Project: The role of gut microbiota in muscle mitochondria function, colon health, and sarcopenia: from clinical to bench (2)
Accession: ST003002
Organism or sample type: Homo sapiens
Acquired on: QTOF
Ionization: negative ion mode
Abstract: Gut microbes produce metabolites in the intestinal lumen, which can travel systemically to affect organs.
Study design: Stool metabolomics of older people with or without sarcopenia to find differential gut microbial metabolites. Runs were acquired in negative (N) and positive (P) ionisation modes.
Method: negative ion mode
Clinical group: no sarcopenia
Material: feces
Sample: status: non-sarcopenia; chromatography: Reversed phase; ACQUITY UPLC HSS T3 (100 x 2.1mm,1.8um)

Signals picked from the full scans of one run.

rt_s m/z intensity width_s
672 134.895 1.0e5 11
672 136.891 2.5e4 11
672 132.900 2.9e3 11
672 156.944 1.5e3 5
672 413.199 3.7e3 2
673 158.939 4.7e4 5
673 391.260 3.6e3 3
673 455.209 3.4e3 2
673 114.949 3.4e3 5
673 513.123 1.8e3 2
673 216.853 1.7e3 3
673 555.134 1.3e3 3
673 135.895 6.7e3 11
673 137.892 2.1e3 12
679 982.987 1.7e3 60
691 113.989 1.8e3 125
693 132.900 1.8e3 8
693 255.232 1.6e3 8
694 134.894 5.7e4 6
694 355.157 1.8e3 3
695 61.989 1.4e3 9
696 457.327 2.6e3 7
700 384.934 2.2e3 166
702 494.256 2.8e3 3
703 158.939 2.6e4 6
703 1035.990 6.8e3 326
703 114.934 1.7e3 6
703 116.928 4.7e4 4
703 381.173 3.9e4 2
703 99.926 1.1e4 6
703 281.248 5.1e3 4
703 117.928 4.9e3 4
703 114.949 2.2e3 6
703 216.853 2.0e3 4
714 154.973 6.4e3 191
714 362.940 4.6e3 180
714 393.892 1.3e3 169
717 378.917 2.3e3 145
717 1033.988 4.1e5 430
717 112.986 1.2e5 183
